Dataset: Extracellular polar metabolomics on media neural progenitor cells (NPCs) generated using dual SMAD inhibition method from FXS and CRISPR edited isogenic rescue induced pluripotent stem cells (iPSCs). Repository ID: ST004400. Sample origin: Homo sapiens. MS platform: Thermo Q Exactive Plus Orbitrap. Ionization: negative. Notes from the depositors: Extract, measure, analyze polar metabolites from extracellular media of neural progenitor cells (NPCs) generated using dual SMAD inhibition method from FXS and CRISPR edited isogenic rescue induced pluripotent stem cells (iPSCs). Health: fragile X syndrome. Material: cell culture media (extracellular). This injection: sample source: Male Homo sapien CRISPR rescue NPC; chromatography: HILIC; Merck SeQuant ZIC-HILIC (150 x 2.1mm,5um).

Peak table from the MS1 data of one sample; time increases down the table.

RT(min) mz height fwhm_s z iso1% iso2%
5.12 89.012 3.9e5 16 - - -
5.12 162.022 3.5e5 16 - - -
5.12 286.912 2.0e5 82 - - -
5.12 234.921 1.6e5 52 - - -
5.12 289.986 1.4e5 10 - - -
5.12 105.018 1.3e5 14 - - -
5.12 150.041 8.3e4 6 - - -
5.12 413.966 6.1e4 10 - - -
5.12 348.953 1.3e5 11 1 17 11
5.14 252.074 1.8e5 11 - - -
5.14 366.963 1.4e5 10 1 32 -
5.14 293.891 1.3e5 20 - - -
5.14 281.116 1.1e5 4 - - -
5.14 240.100 9.7e4 6 - - -
5.14 290.983 9.2e4 7 - - -
5.14 220.084 7.6e4 4 - - -
5.14 241.121 7.4e4 6 - - -
5.14 280.095 5.8e4 6 - - -
5.15 503.014 7.0e4 11 1 20 15
5.17 71.012 6.4e5 14 - - -
5.17 269.979 4.8e5 10 - - -
5.17 155.946 3.7e5 24 - - -
5.17 192.997 3.3e5 11 - - -
5.17 298.990 2.8e5 10 - - -
5.17 287.990 2.8e5 11 - - -
5.17 253.066 1.3e5 10 - - -
5.17 272.973 1.0e5 12 - - -
5.17 226.968 9.2e4 10 - - -
5.17 268.069 6.8e4 21 - - -
5.17 72.008 6.6e4 7 - - -
5.17 304.946 6.0e4 10 - - -
5.19 271.975 2.0e5 11 - - -
5.19 335.989 1.5e5 10 - - -
5.19 146.045 1.2e5 10 - - -
5.19 425.036 9.0e4 10 1 12 -
5.19 485.134 9.0e4 90 - - -
5.19 162.041 8.9e4 13 - - -
5.19 294.135 7.3e4 16 - - -
5.19 273.053 6.8e4 7 - - -
5.19 392.864 6.4e4 4 - - -
5.21 194.939 2.5e5 21 - - -
5.21 72.992 1.9e5 13 - - -
5.21 121.028 1.8e5 48 - - -
5.21 199.062 1.6e5 9 - - -
5.21 213.078 1.3e5 10 - - -
5.21 97.181 1.3e5 7 - - -
5.21 130.050 1.1e5 7 - - -
5.21 294.179 1.0e5 40 - - -
5.21 176.057 1.0e5 6 - - -
5.21 166.050 1.0e5 41 - - -
5.21 165.066 9.4e4 17 - - -
5.21 129.037 9.1e4 9 - - -
5.21 153.066 8.5e4 6 - - -
5.21 258.921 6.8e4 17 - - -
5.21 220.084 6.7e4 5 - - -
5.21 256.094 6.6e4 10 - - -
5.21 280.131 6.3e4 4 - - -
5.21 262.990 5.8e4 11 - - -
5.22 304.053 5.0e5 7 1 8 5
5.22 222.011 1.1e5 13 - - -
5.24 93.033 6.7e5 61 - - -
5.24 153.029 1.4e5 7 - - -
5.24 94.991 1.3e5 16 - - -
5.24 185.111 1.3e5 9 - - -
5.24 84.942 1.2e5 16 - - -
5.24 326.035 8.1e4 10 - - -
5.24 283.164 1.6e5 7 1 11 -
5.26 315.928 1.0e5 5 - - -
5.26 168.049 9.2e4 6 - - -
5.27 391.909 1.5e5 6 1 30 8
5.29 313.931 6.1e5 7 - - -
5.29 146.965 6.0e5 9 - - -
5.29 103.039 5.4e5 18 - - -
5.29 235.953 5.3e5 7 - - -
5.29 90.970 1.1e5 13 - - -
5.29 314.931 9.8e4 9 - - -
5.29 390.168 7.8e4 6 - - -
5.31 71.012 4.6e5 10 - - -
5.31 322.069 3.7e5 9 - - -
5.31 94.992 1.1e5 10 - - -
5.31 151.039 1.1e5 14 - - -
5.31 126.055 1.0e5 10 - - -
5.31 136.998 1.0e5 8 - - -
5.31 299.066 6.2e4 7 - - -
5.31 489.035 5.9e5 5 1 25 14
5.31 567.012 1.3e5 5 1 41 22
5.33 162.066 7.3e5 6 - - -
5.33 198.078 6.7e5 6 - - -
5.33 108.019 6.5e5 6 - - -
5.33 160.051 5.7e5 6 - - -
5.33 172.062 5.7e5 6 - - -
5.33 187.062 5.6e5 6 - - -
5.33 173.046 5.6e5 6 - - -
5.33 89.028 5.3e5 13 - - -
5.33 177.077 5.1e5 6 - - -
5.33 225.089 5.0e5 3 - - -
5.33 173.082 5.0e5 6 - - -
5.33 149.046 4.7e5 6 - - -
5.33 213.089 4.5e5 6 - - -
5.33 119.060 4.5e5 4 - - -
5.33 138.066 4.5e5 6 - - -
5.33 202.073 4.4e5 6 - - -
5.33 200.093 4.4e5 6 - - -
5.33 190.073 4.3e5 6 - - -
5.33 158.046 3.8e5 6 - - -
5.33 184.062 3.5e5 6 - - -
5.33 161.082 3.5e5 6 - - -
5.33 183.067 3.4e5 6 - - -
5.33 185.082 3.4e5 6 - - -
5.33 203.093 3.1e5 6 - - -
5.33 212.094 3.0e5 6 - - -
5.33 162.078 2.9e5 6 - - -
5.33 228.089 2.9e5 3 - - -
5.33 134.071 2.7e5 6 - - -
5.33 188.057 2.7e5 4 - - -
5.33 165.077 2.7e5 6 - - -
5.33 138.030 2.7e5 4 - - -
5.33 147.030 2.6e5 4 - - -
5.33 196.062 2.6e5 6 - - -
5.33 201.077 2.6e5 4 - - -
5.33 150.030 2.6e5 6 - - -
5.33 178.061 2.4e5 6 - - -
5.33 160.062 2.3e5 6 - - -
5.33 174.066 2.3e5 4 - - -
5.33 200.057 2.3e5 6 - - -
5.33 111.055 2.1e5 6 - - -
5.33 230.105 2.0e5 4 - - -
5.33 148.062 2.0e5 6 - - -
5.33 241.084 2.0e5 4 - - -
5.33 166.061 1.9e5 7 - - -
5.33 242.104 1.8e5 3 - - -
5.33 204.088 1.8e5 6 - - -
5.33 188.093 1.7e5 4 - - -
5.33 203.057 1.6e5 4 - - -
5.33 226.073 1.6e5 4 - - -
5.33 127.050 1.5e5 7 - - -
5.33 176.082 1.4e5 10 - - -
5.33 176.046 1.3e5 6 - - -
5.33 266.116 1.3e5 4 - - -
5.33 269.116 1.2e5 4 - - -
5.33 126.019 1.2e5 6 - - -
5.33 138.019 9.4e4 9 - - -
5.33 227.068 9.2e4 6 - - -
5.33 254.104 8.9e4 4 - - -
5.33 246.099 8.2e4 4 - - -
5.33 250.085 7.5e4 3 - - -
5.33 137.071 7.4e4 7 - - -
5.33 95.013 7.0e4 6 - - -
5.33 254.116 5.6e4 4 - - -
5.36 139.050 2.0e5 6 - - -
5.36 140.071 1.2e5 13 - - -
5.36 419.043 9.7e4 6 - - -
5.36 549.014 8.2e4 4 - - -
5.36 338.043 7.4e4 7 - - -
5.40 372.146 6.8e4 6 - - -
5.41 579.208 2.5e5 6 - - -
5.41 491.131 1.5e5 6 - - -
5.43 236.977 4.2e5 5 - - -
5.43 548.196 1.1e5 7 - - -
5.43 337.017 8.0e4 4 - - -
5.45 237.132 2.8e5 4 - - -
5.45 94.981 2.7e5 6 - - -
5.46 513.146 2.1e5 10 - - -
5.47 124.050 5.6e5 4 - - -
5.47 120.065 4.8e5 33 - - -
5.47 89.026 4.5e5 7 - - -
5.47 237.040 2.4e5 6 - - -
5.47 96.983 2.2e5 20 - - -
5.53 237.061 6.2e5 6 - - -
5.53 498.176 5.8e5 20 - - -
5.54 79.953 7.2e5 7 - - -
5.55 241.092 4.1e5 15 - - -
5.55 238.876 2.2e5 7 - - -
5.57 81.950 2.6e5 8 - - -
5.59 951.389 7.2e5 11 - - -
5.59 93.970 5.8e5 6 - - -
5.59 448.180 5.7e5 27 - - -
5.59 118.798 3.0e5 17 - - -
5.62 130.088 2.7e5 8 - - -
5.62 499.168 2.7e5 12 - - -
5.64 240.084 4.2e5 17 - - -
5.64 97.180 4.0e5 14 - - -
5.64 81.950 3.6e5 7 - - -
5.64 235.326 2.9e5 7 - - -
5.64 475.525 2.3e5 11 - - -
5.66 93.970 6.4e5 6 - - -
5.66 136.005 4.3e5 6 - - -
5.66 129.031 3.8e5 20 - - -
5.69 299.092 3.3e5 7 - - -
5.69 143.034 3.2e5 13 - - -
5.69 237.160 3.1e5 10 - - -
5.69 284.268 2.8e5 104 - - -
5.71 120.065 4.5e5 13 - - -
5.73 237.064 5.7e5 4 - - -
5.73 107.043 5.1e5 6 - - -
5.73 164.071 3.6e5 27 - - -
5.73 133.050 3.6e5 7 - - -
5.73 93.970 2.8e5 6 - - -
5.76 80.964 7.2e5 11 - - -
5.76 81.044 4.7e5 11 - - -
5.76 227.201 1.8e5 98 - - -
5.78 77.968 4.6e5 20 - - -
5.78 94.981 3.2e5 13 - - -
5.78 293.049 1.4e5 10 - - -
5.78 516.223 4.4e5 13 - - -
5.78 548.195 1.7e5 4 - - -
5.80 204.085 3.5e5 14 - - -
5.80 81.950 9.1e4 7 - - -
5.80 95.012 8.0e4 36 - - -
5.81 237.068 4.9e5 3 - - -
5.83 113.023 6.9e5 28 - - -
5.83 169.051 1.5e5 4 - - -
5.83 260.077 1.3e5 6 - - -
5.83 126.055 1.1e5 6 - - -
5.83 218.104 1.0e5 7 - - -
5.85 150.066 7.1e5 13 - - -
5.85 82.040 7.1e5 14 - - -
5.85 108.019 6.9e5 6 - - -
5.85 123.055 6.3e5 74 - - -
5.85 124.050 5.8e5 14 - - -
5.85 175.062 5.8e5 14 - - -
5.85 149.046 5.2e5 17 - - -
5.85 172.062 5.1e5 4 - - -
5.85 93.008 4.9e5 46 - - -
5.85 110.035 4.6e5 7 - - -
5.85 144.056 4.2e5 11 - - -
5.85 187.062 4.0e5 4 - - -
5.85 109.003 3.8e5 98 - - -
5.85 125.034 3.7e5 6 - - -
5.85 99.019 3.6e5 18 - - -
5.85 160.051 3.4e5 14 - - -
5.85 216.088 3.3e5 13 - - -
5.85 138.066 3.3e5 11 - - -
5.85 202.073 3.2e5 13 - - -
5.85 190.073 3.2e5 13 - - -
5.85 213.089 3.2e5 6 - - -
5.85 133.040 2.9e5 13 - - -
5.85 152.046 2.8e5 6 - - -
5.85 116.024 2.8e5 4 - - -
5.85 134.071 2.7e5 13 - - -
5.85 146.035 2.7e5 13 - - -
5.85 158.046 2.6e5 7 - - -
5.85 120.019 2.5e5 11 - - -
5.85 135.066 2.5e5 4 - - -
5.85 214.073 2.5e5 7 - - -
5.85 164.046 2.5e5 4 - - -
5.85 135.055 2.4e5 14 - - -
5.85 76.003 2.4e5 6 - - -
5.85 108.055 2.3e5 14 - - -
5.85 111.055 2.3e5 14 - - -
5.85 228.089 2.2e5 5 - - -
5.85 150.030 2.2e5 14 - - -
5.85 113.034 2.2e5 4 - - -
5.85 119.060 2.1e5 14 - - -
5.85 166.061 2.0e5 4 - - -
5.85 96.055 1.9e5 14 - - -
5.85 165.077 1.9e5 4 - - -
5.85 200.057 1.9e5 13 - - -
5.85 164.082 1.9e5 16 - - -
5.85 148.062 1.8e5 11 - - -
5.85 160.062 1.8e5 16 - - -
5.85 96.008 1.7e5 49 - - -
5.85 159.029 1.7e5 117 - - -
5.85 174.066 1.6e5 13 - - -
5.85 230.104 1.6e5 3 - - -
5.85 191.093 1.5e5 4 - - -
5.85 182.046 1.3e5 4 - - -
5.85 140.045 1.2e5 11 - - -
5.85 95.060 1.1e5 10 - - -
5.85 223.073 1.0e5 3 - - -
5.85 138.019 9.7e4 6 - - -
5.85 141.066 9.4e4 16 - - -
5.85 430.187 9.2e4 7 - - -
5.85 100.003 8.3e4 6 - - -
5.85 149.071 7.4e4 18 - - -
5.85 269.213 6.6e4 10 - - -
5.85 517.227 1.6e5 10 - - -
5.85 434.110 1.3e5 8 - - -
5.87 93.033 6.1e5 9 - - -
5.87 90.026 5.7e5 60 - - -
5.87 86.023 3.6e5 64 - - -
5.87 114.018 2.7e5 18 - - -
5.87 74.006 1.3e5 13 - - -
5.87 425.172 7.4e4 4 - - -
5.90 126.019 3.9e5 13 - - -
5.90 84.942 1.1e5 16 - - -
5.90 108.977 8.9e4 13 - - -
5.90 116.049 7.9e4 7 - - -
5.92 144.029 5.0e5 13 - - -
5.92 315.069 1.3e5 14 - - -
5.92 187.072 8.9e4 14 - - -
5.92 253.217 6.6e4 64 - - -
5.92 417.155 6.5e4 17 - - -
5.92 74.991 6.5e4 11 - - -
5.93 352.064 1.5e5 14 - - -
5.93 549.014 8.2e4 10 - - -
5.94 133.051 6.7e5 9 - - -
5.94 176.001 4.8e5 11 - - -
5.94 79.955 3.7e5 11 - - -
5.94 184.062 2.6e5 14 - - -
5.94 183.067 2.4e5 13 - - -
5.94 212.094 1.9e5 11 - - -
5.94 200.093 1.8e5 11 - - -
5.94 196.010 1.6e5 17 - - -
5.94 419.043 1.3e5 9 - - -
5.94 191.057 1.3e5 9 - - -
5.94 205.073 1.1e5 10 - - -
5.94 117.045 1.0e5 7 - - -
5.94 199.062 9.8e4 7 - - -
5.94 185.046 9.7e4 7 - - -
5.94 227.104 9.5e4 7 - - -
5.94 170.046 9.5e4 16 - - -
5.94 176.082 9.4e4 7 - - -
5.94 227.068 9.2e4 7 - - -
5.94 201.089 8.9e4 6 - - -
5.94 140.034 8.0e4 20 - - -
5.94 190.061 7.8e4 6 - - -
5.94 153.066 6.2e4 9 - - -
5.94 237.047 6.0e4 4 - - -
5.94 170.081 5.7e4 9 - - -
5.95 302.001 9.8e4 15 - - -
5.95 580.212 8.9e4 34 - - -
5.97 120.065 4.1e5 10 - - -
5.97 162.066 3.7e5 9 - - -
5.97 146.071 3.6e5 13 - - -
5.97 513.147 2.7e5 26 1 22 -
5.97 173.082 2.7e5 43 - - -
5.97 210.078 2.4e5 11 - - -
5.97 185.082 2.1e5 13 - - -
5.97 201.077 1.7e5 9 - - -
5.97 156.056 1.6e5 7 - - -
5.97 211.073 1.5e5 7 - - -
5.97 94.003 1.5e5 6 - - -
5.97 162.077 1.3e5 9 - - -
5.97 178.061 1.2e5 11 - - -
5.97 93.044 1.1e5 21 - - -
5.97 188.093 1.1e5 9 - - -
5.97 142.040 1.1e5 9 - - -
5.97 176.046 9.9e4 7 - - -
5.97 369.976 8.7e4 10 - - -
5.97 203.057 8.4e4 11 - - -
5.97 122.071 8.3e4 6 - - -
5.97 266.089 8.2e4 7 - - -
5.97 96.044 6.7e4 11 - - -
5.97 92.032 6.1e4 6 - - -
5.97 149.986 5.8e4 6 - - -
5.97 504.189 8.5e4 68 - - -
5.99 137.035 4.2e5 66 - - -
5.99 94.040 7.9e4 6 - - -
5.99 322.009 7.5e4 11 - - -
5.99 414.054 7.0e4 17 - - -
5.99 137.071 6.6e4 19 - - -
6.00 579.208 3.7e5 23 - - -
6.00 471.024 9.5e4 16 - - -
6.02 116.034 2.3e5 23 - - -
6.02 186.113 1.3e5 14 - - -
6.02 174.022 1.1e5 34 - - -
6.02 127.039 8.5e4 21 - - -
6.02 138.019 8.4e4 49 - - -
6.04 94.991 1.0e5 6 - - -
6.04 372.146 8.2e4 29 - - -
6.04 185.154 6.3e4 9 - - -
6.04 94.949 6.0e4 16 - - -
6.06 93.033 6.2e5 30 - - -
6.06 171.138 1.3e5 100 - - -
6.06 144.066 9.5e4 81 - - -
6.06 299.066 9.1e4 21 - - -
6.07 567.012 4.8e5 15 1 27 22
6.07 549.000 8.0e4 14 1 31 20
6.07 644.989 7.1e4 17 1 34 -
6.07 492.032 6.6e4 17 - - -
6.09 116.927 4.1e5 77 - - -
6.09 120.995 2.0e5 84 - - -
6.09 151.039 1.1e5 50 - - -
6.09 195.905 1.1e5 49 - - -
6.09 242.078 9.8e4 11 - - -
6.09 102.018 8.0e4 17 - - -
6.09 117.927 5.8e4 6 - - -
6.09 149.035 5.7e4 6 - - -
6.11 194.905 5.3e5 79 - - -
6.11 264.018 9.0e4 11 - - -
6.13 120.065 3.8e5 9 - - -
6.13 99.007 3.1e5 23 - - -
6.13 139.006 1.9e5 20 - - -
6.13 148.990 1.2e5 47 - - -
6.13 211.073 1.2e5 29 - - -
6.13 169.051 8.9e4 14 - - -
6.13 165.040 7.3e4 13 - - -
6.13 115.029 6.6e4 10 - - -
6.13 383.056 6.5e4 26 - - -
6.13 149.994 6.0e4 9 - - -
6.16 133.051 6.5e5 13 - - -
6.16 115.002 4.0e5 71 - - -
6.16 124.970 2.0e5 81 - - -
6.16 158.071 1.5e5 23 - - -
6.16 146.024 1.0e5 96 - - -
6.16 158.035 1.0e5 13 - - -
6.16 123.978 8.7e4 53 - - -
6.16 122.071 7.7e4 11 - - -
6.16 117.045 7.2e4 7 - - -
